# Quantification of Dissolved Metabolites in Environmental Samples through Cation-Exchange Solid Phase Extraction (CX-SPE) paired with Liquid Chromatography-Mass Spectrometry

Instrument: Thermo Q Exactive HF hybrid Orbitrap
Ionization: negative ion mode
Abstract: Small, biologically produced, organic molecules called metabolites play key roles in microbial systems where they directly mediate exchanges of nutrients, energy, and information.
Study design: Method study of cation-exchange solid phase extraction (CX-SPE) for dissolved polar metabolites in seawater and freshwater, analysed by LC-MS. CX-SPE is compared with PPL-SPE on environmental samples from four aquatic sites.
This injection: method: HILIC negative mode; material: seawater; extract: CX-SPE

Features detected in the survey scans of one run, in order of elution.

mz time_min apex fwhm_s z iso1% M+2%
95.024 5.24 3.1e5 7 - - -
111.055 5.24 2.6e5 7 - - -
93.008 5.24 2.5e5 5 - - -
138.066 5.24 2.2e5 7 - - -
96.056 5.24 2.0e5 12 - - -
210.059 5.24 2.0e5 20 - - -
108.056 5.24 1.9e5 7 - - -
162.067 5.24 1.9e5 6 - - -
123.067 5.24 1.8e5 12 - - -
149.046 5.24 1.8e5 8 - - -
121.040 5.24 1.4e5 7 - - -
67.029 5.24 1.4e5 4 - - -
161.083 5.24 1.3e5 13 - - -
69.008 5.24 1.3e5 4 - - -
313.931 5.24 1.1e5 12 - - -
114.019 5.24 1.0e5 6 - - -
164.082 5.24 8.6e4 7 - - -
136.103 5.24 8.3e4 7 - - -
98.035 5.24 8.2e4 9 - - -
79.029 5.24 8.2e4 8 - - -
188.094 5.24 8.1e4 10 - - -
84.044 5.24 7.8e4 22 - - -
155.035 5.24 6.8e4 4 - - -
149.076 5.24 6.7e4 17 - - -
227.132 5.24 6.7e4 8 - - -
228.089 5.24 6.6e4 6 - - -
94.040 5.24 6.4e4 6 - - -
93.045 5.24 6.2e4 5 - - -
147.031 5.24 5.6e4 7 - - -
125.071 5.24 5.2e4 5 - - -
201.089 5.24 5.2e4 5 - - -
159.067 5.25 3.1e5 11 - - -
135.056 5.25 1.1e5 9 - - -
216.089 5.25 9.6e4 5 - - -
156.056 5.25 9.6e4 9 - - -
84.019 5.25 8.2e4 16 - - -
239.106 5.25 7.4e4 4 - - -
243.100 5.25 7.2e4 4 - - -
117.045 5.25 6.8e4 9 - - -
148.070 5.25 6.6e4 17 - - -
115.029 5.25 6.4e4 8 - - -
237.090 5.25 6.3e4 7 - - -
227.105 5.25 5.4e4 57 - - -
164.065 5.25 5.4e4 7 - - -
230.105 5.25 5.3e4 8 - - -
179.057 5.25 5.2e4 8 - - -
255.100 5.25 4.2e4 7 - - -
390.176 5.28 1.5e5 13 1 39 -
244.029 5.28 7.1e4 15 - - -
187.073 5.28 6.5e4 10 - - -
151.062 5.28 6.1e4 10 - - -
172.121 5.30 1.0e5 16 - - -
212.018 5.30 7.0e4 9 - - -
82.960 5.30 4.7e4 33 - - -
94.962 5.32 5.1e4 21 - - -
228.034 5.33 1.5e5 17 - - -
117.055 5.36 1.3e5 27 - - -
212.132 5.36 7.5e4 93 - - -
212.130 5.38 7.5e4 6 - - -
168.992 5.38 6.3e4 29 - - -
194.940 5.39 6.9e4 8 - - -
194.012 5.39 4.4e4 12 - - -
250.145 5.41 4.3e4 18 - - -
124.000 5.41 4.1e4 10 - - -
206.013 5.43 8.1e4 13 - - -
191.057 5.43 5.3e4 13 - - -
157.086 5.43 4.7e4 41 - - -
123.019 5.44 6.8e4 7 - - -
258.045 5.44 6.1e4 22 - - -
147.030 5.44 5.5e4 14 - - -
76.003 5.44 4.4e4 10 - - -
178.062 5.44 4.1e4 23 - - -
122.035 5.46 2.6e5 10 - - -
123.067 5.46 1.8e5 6 - - -
183.067 5.46 9.4e4 18 - - -
211.074 5.46 6.5e4 19 - - -
182.046 5.46 5.2e4 9 - - -
312.012 5.46 5.2e4 31 - - -
223.074 5.46 4.1e4 8 - - -
243.088 5.46 4.0e4 12 - - -
133.040 5.47 9.5e4 7 - - -
201.089 5.47 5.7e4 16 - - -
151.039 5.47 4.3e4 37 - - -
115.014 5.47 4.1e4 9 - - -
61.005 5.47 4.1e4 19 - - -
230.013 5.47 4.1e4 10 - - -
242.105 5.47 4.0e4 4 - - -
255.100 5.49 4.5e4 21 - - -
199.007 5.52 5.5e4 54 - - -
132.867 5.54 8.8e4 54 - - -
133.065 5.54 6.6e4 97 - - -
114.935 5.55 3.2e5 7 - - -
171.102 5.55 6.8e4 46 - - -
258.922 5.57 6.3e4 22 - - -
184.001 5.57 4.5e4 8 - - -
161.035 5.57 4.4e4 20 - - -
229.018 5.58 7.2e4 23 - - -
169.834 5.58 7.1e4 20 - - -
207.050 5.58 5.2e4 22 - - -
167.836 5.58 4.1e4 49 - - -
217.018 5.60 8.4e4 14 - - -
61.010 5.61 4.6e4 14 - - -
205.050 5.61 4.4e4 32 - - -
159.067 5.63 3.1e5 4 - - -
146.072 5.63 2.0e5 4 - - -
123.067 5.63 1.7e5 4 - - -
116.024 5.63 1.6e5 4 - - -
210.079 5.63 1.1e5 7 - - -
185.082 5.63 1.1e5 48 - - -
174.067 5.63 8.8e4 4 - - -
243.100 5.63 8.0e4 41 - - -
142.040 5.63 8.0e4 13 - - -
187.073 5.63 6.6e4 8 - - -
139.062 5.63 6.0e4 5 - - -
121.059 5.63 5.9e4 16 - - -
189.089 5.63 5.5e4 18 - - -
237.090 5.63 5.1e4 23 - - -
215.093 5.63 4.4e4 13 - - -
179.093 5.63 4.4e4 6 - - -
176.094 5.63 4.3e4 11 - - -
93.045 5.63 4.2e4 23 - - -
154.014 5.64 5.6e4 18 - - -
206.513 5.64 5.1e4 29 - - -
122.035 5.69 2.1e5 4 - - -
61.027 5.69 6.1e4 23 - - -
61.996 5.71 2.7e5 7 - - -
61.004 5.71 5.0e4 27 - - -
285.271 5.71 4.3e4 21 - - -
195.491 5.74 4.5e4 14 - - -
221.984 5.75 5.6e4 13 - - -
263.917 5.75 4.6e4 16 - - -
221.155 5.77 4.8e4 46 - - -
228.205 5.77 4.3e4 13 - - -
223.073 5.79 4.0e4 18 - - -
202.991 5.80 1.7e5 31 - - -
109.941 5.80 5.1e4 44 - - -
421.170 5.82 5.0e4 12 - - -
261.114 5.82 4.5e4 12 - - -
90.027 5.82 4.2e4 25 - - -
139.975 5.82 4.2e4 39 - - -
129.030 5.83 4.5e4 63 - - -
191.009 5.85 2.5e5 28 2 26 -
161.045 5.85 1.6e5 5 - - -
215.997 5.86 5.1e4 17 - - -
216.497 5.88 1.0e5 32 - - -
153.981 5.89 1.2e5 18 - - -
113.060 5.89 5.5e4 58 - - -
91.039 5.89 5.5e4 25 - - -
125.899 5.89 5.0e4 9 - - -
101.023 5.91 8.6e4 75 - - -
188.986 5.91 8.2e4 13 - - -
115.003 5.91 6.2e4 6 - - -
250.145 5.91 4.3e4 35 - - -
122.035 5.94 2.8e5 14 - - -
123.067 5.94 1.8e5 9 - - -
134.072 5.94 1.5e5 5 - - -
104.024 5.94 1.1e5 8 - - -
230.105 5.94 6.0e4 37 - - -
255.100 5.94 5.7e4 22 - - -
229.084 5.94 5.2e4 15 - - -
228.070 5.94 5.2e4 15 - - -
146.046 5.94 4.9e4 13 - - -
178.062 5.94 4.9e4 10 - - -
137.071 5.94 4.7e4 18 - - -
218.105 5.94 4.7e4 21 - - -
125.071 5.94 4.6e4 21 - - -
93.045 5.94 4.1e4 13 - - -
110.939 5.96 4.4e4 85 - - -
215.093 5.96 4.3e4 11 - - -
226.018 5.97 2.4e5 20 1 8 -
197.999 5.97 6.7e4 26 - - -
97.999 5.99 1.5e5 13 - - -
204.089 5.99 7.3e4 9 - - -
115.029 5.99 6.1e4 26 - - -
176.057 5.99 4.6e4 27 - - -
237.090 5.99 4.6e4 17 - - -
137.024 6.00 6.6e4 15 - - -
95.060 6.00 5.5e4 18 - - -
269.104 6.00 4.1e4 55 - - -
239.140 6.02 1.3e5 126 - - -
120.045 6.02 9.3e4 24 - - -
215.129 6.02 8.8e4 36 - - -
107.060 6.02 8.8e4 29 - - -
238.128 6.02 6.8e4 97 - - -
219.044 6.04 4.1e4 10 - - -
157.086 6.05 5.5e4 41 - - -
95.068 6.07 6.6e4 26 - - -
176.986 6.07 4.9e4 16 - - -
146.054 6.08 4.1e4 23 - - -
159.030 6.12 4.3e4 14 - - -
61.001 6.13 2.7e5 5 - - -
100.960 6.13 5.0e4 98 - - -
199.987 6.16 1.4e5 22 - - -
61.017 6.16 6.0e4 4 - - -
185.154 6.16 4.4e4 81 - - -
205.007 6.18 7.4e4 7 - - -
257.240 6.18 4.9e4 68 - - -
99.044 6.18 4.5e4 23 - - -
135.035 6.18 4.3e4 7 - - -
178.054 6.19 5.5e4 31 - - -
219.008 6.21 7.1e4 14 - - -
114.935 6.22 3.2e5 18 - - -
223.018 6.29 1.5e5 16 - - -
173.002 6.29 7.3e4 10 - - -
61.017 6.29 6.2e4 7 - - -
288.910 6.30 4.1e4 15 - - -
254.013 6.33 2.0e5 18 - - -
168.030 6.33 4.0e4 5 - - -
122.035 6.35 2.0e5 19 - - -
272.019 6.35 1.3e5 90 - - -
112.039 6.35 5.9e4 27 - - -
379.138 6.37 4.0e4 28 - - -
219.992 6.38 5.1e4 10 - - -
183.983 6.40 1.0e5 19 - - -
149.060 6.40 5.5e4 20 - - -
152.071 6.41 5.3e4 86 - - -
158.126 6.41 4.7e4 92 - - -
212.132 6.43 8.3e4 48 - - -
61.027 6.43 8.0e4 26 - - -
156.066 6.43 7.1e4 73 - - -
61.036 6.43 6.1e4 23 - - -
93.018 6.43 5.4e4 6 - - -
78.973 6.43 5.0e4 61 - - -
127.076 6.43 4.8e4 46 - - -
134.046 6.43 4.6e4 27 - - -
227.057 6.43 4.3e4 9 - - -
157.012 6.43 4.2e4 7 - - -
116.959 6.43 4.2e4 84 - - -
210.060 6.45 2.2e5 23 - - -
157.025 6.45 1.6e5 14 - - -
113.035 6.45 9.5e4 25 - - -
98.024 6.46 1.5e5 77 - - -
165.078 6.46 9.0e4 11 - - -
197.083 6.46 4.9e4 7 - - -
150.067 6.48 3.3e5 13 - - -
186.078 6.48 3.1e5 7 - - -
147.067 6.48 3.1e5 6 - - -
122.035 6.48 3.0e5 6 - - -
124.051 6.48 2.7e5 7 - - -
135.067 6.48 2.4e5 6 - - -
144.056 6.48 2.3e5 10 - - -
162.067 6.48 2.3e5 8 - - -
111.055 6.48 2.3e5 15 - - -
172.062 6.48 2.2e5 6 - - -
149.046 6.48 2.2e5 6 - - -
177.078 6.48 2.2e5 6 - - -
175.062 6.48 2.1e5 8 - - -
146.072 6.48 2.1e5 6 - - -
107.024 6.48 2.0e5 8 - - -
93.008 6.48 2.0e5 6 - - -
138.066 6.48 2.0e5 7 - - -
198.078 6.48 1.8e5 6 - - -
134.071 6.48 1.8e5 6 - - -
121.040 6.48 1.8e5 8 - - -
108.056 6.48 1.7e5 6 - - -
173.083 6.48 1.7e5 6 - - -
123.067 6.48 1.6e5 6 - - -
189.078 6.48 1.5e5 11 - - -
116.024 6.48 1.4e5 5 - - -
162.078 6.48 1.4e5 11 - - -
174.078 6.48 1.3e5 10 - - -
161.046 6.48 1.3e5 7 - - -
119.061 6.48 1.3e5 6 - - -
190.073 6.48 1.2e5 11 - - -
161.083 6.48 1.2e5 6 - - -
210.078 6.48 1.1e5 7 - - -
160.062 6.48 1.1e5 6 - - -
160.051 6.48 1.0e5 6 - - -
191.094 6.48 1.0e5 6 - - -
104.024 6.48 9.9e4 6 - - -
200.094 6.48 9.8e4 6 - - -
158.046 6.48 9.2e4 4 - - -
188.094 6.48 9.2e4 6 - - -
188.057 6.48 8.7e4 7 - - -
216.089 6.48 8.6e4 13 - - -
133.040 6.48 8.5e4 10 - - -
94.040 6.48 7.8e4 7 - - -
204.089 6.48 7.6e4 6 - - -
239.105 6.48 7.3e4 8 - - -
158.072 6.48 7.1e4 8 - - -
187.073 6.48 6.9e4 10 - - -
152.046 6.48 6.8e4 7 - - -
176.082 6.48 6.7e4 8 - - -
147.030 6.48 6.7e4 11 - - -
137.046 6.48 6.7e4 16 - - -
243.100 6.48 6.4e4 7 - - -
201.089 6.48 6.4e4 5 - - -
189.089 6.48 6.1e4 7 - - -
193.073 6.48 5.9e4 8 - - -
176.057 6.48 5.6e4 9 - - -
229.084 6.48 5.6e4 5 - - -
139.051 6.48 5.4e4 53 - - -
211.074 6.48 5.4e4 15 - - -
123.019 6.48 5.0e4 15 - - -
218.105 6.48 5.0e4 4 - - -
126.030 6.48 4.9e4 26 - - -
215.068 6.48 4.8e4 6 - - -
155.946 6.48 4.8e4 41 - - -
93.045 6.48 4.7e4 15 - - -
110.035 6.49 3.2e5 8 - - -
66.009 6.49 2.8e5 6 - - -
95.024 6.49 2.3e5 14 - - -
99.019 6.49 1.7e5 8 - - -
108.019 6.49 1.7e5 7 - - -
76.987 6.49 1.4e5 5 - - -
67.029 6.49 1.3e5 8 - - -
74.024 6.49 1.2e5 7 - - -
69.008 6.49 1.2e5 6 - - -
125.035 6.49 9.7e4 17 - - -
111.019 6.49 9.7e4 14 - - -
135.056 6.49 9.4e4 17 - - -
84.019 6.49 6.8e4 39 - - -
151.062 6.49 5.9e4 9 - - -
99.055 6.49 5.0e4 16 - - -
241.085 6.49 4.2e4 15 - - -
226.010 6.51 5.0e4 41 - - -
153.030 6.51 4.0e4 25 - - -
184.001 6.52 6.2e4 20 - - -
242.013 6.52 4.3e4 7 - - -
193.050 6.54 1.2e5 25 - - -
117.055 6.54 9.5e4 27 - - -
115.050 6.54 4.8e4 16 - - -
117.928 6.54 4.6e4 33 - - -
313.932 6.56 4.6e4 5 - - -
167.053 6.57 1.7e5 86 - - -
312.012 6.57 6.5e4 20 - - -
162.959 6.57 6.0e4 35 - - -
237.090 6.59 7.5e4 16 - - -
61.005 6.59 4.9e4 8 - - -
152.002 6.60 5.8e4 11 - - -
61.009 6.60 4.2e4 18 - - -
188.994 6.62 3.2e5 18 2 20 -
288.910 6.62 4.7e4 8 - - -
215.068 6.62 4.6e4 4 - - -
123.067 6.63 1.4e5 4 - - -
141.001 6.63 1.4e5 218 - - -
159.077 6.63 5.9e4 25 - - -
228.070 6.63 4.3e4 11 - - -
139.998 6.65 2.0e5 10 - - -
135.067 6.65 1.4e5 10 - - -
149.986 6.65 1.1e5 60 - - -
212.017 6.65 7.6e4 102 - - -
164.046 6.65 7.4e4 8 - - -
148.112 6.65 6.2e4 14 - - -
170.082 6.65 5.4e4 103 - - -
328.156 6.65 5.0e4 72 - - -
176.057 6.65 4.9e4 7 - - -
94.040 6.65 4.6e4 18 - - -
187.097 6.66 6.7e4 18 - - -
66.009 6.68 2.3e5 16 - - -
108.019 6.68 1.7e5 10 - - -
69.008 6.68 1.5e5 4 - - -
61.036 6.68 7.9e4 19 - - -
79.029 6.68 7.1e4 7 - - -
189.491 6.68 6.9e4 22 - - -
104.024 6.68 6.6e4 7 - - -
229.063 6.68 6.5e4 106 - - -
123.019 6.68 6.3e4 13 - - -
257.961 6.68 6.0e4 8 - - -
88.003 6.68 4.4e4 24 - - -
124.040 6.68 4.2e4 7 - - -
93.034 6.70 2.8e5 35 - - -
114.935 6.70 2.7e5 22 - - -
203.001 6.70 2.0e5 12 - - -
226.108 6.70 1.3e5 111 - - -
199.271 6.70 6.9e4 11 - - -
124.971 6.70 6.3e4 57 - - -
90.009 6.71 3.1e5 7 - - -
172.062 6.71 2.3e5 13 - - -
189.078 6.71 2.1e5 13 - - -
173.083 6.71 1.9e5 12 - - -
198.078 6.71 1.8e5 10 - - -
116.024 6.71 1.7e5 11 - - -
89.013 6.71 1.7e5 7 - - -
202.073 6.71 1.6e5 13 - - -
119.024 6.71 1.5e5 5 - - -
134.071 6.71 1.5e5 14 - - -
225.089 6.71 1.4e5 10 - - -
162.078 6.71 1.2e5 23 - - -
183.067 6.71 1.2e5 17 - - -
190.073 6.71 1.2e5 27 - - -
158.072 6.71 9.7e4 8 - - -
224.093 6.71 9.6e4 8 - - -
133.059 6.71 9.4e4 7 - - -
203.093 6.71 8.5e4 23 - - -
185.045 6.71 8.5e4 87 - - -
158.046 6.71 8.3e4 7 - - -
117.019 6.71 7.5e4 25 - - -
420.171 6.71 7.4e4 58 - - -
227.105 6.71 6.8e4 13 - - -
228.089 6.71 6.2e4 10 - - -
227.129 6.73 8.7e4 39 - - -
634.083 6.73 4.4e4 11 - - -
61.027 6.74 8.5e4 23 - - -
146.024 6.74 8.2e4 53 - - -
200.737 6.74 6.2e4 11 - - -
215.010 6.74 5.4e4 21 - - -
239.113 6.74 5.2e4 110 - - -
670.154 6.74 4.2e4 8 - - -
127.075 6.74 4.2e4 13 - - -
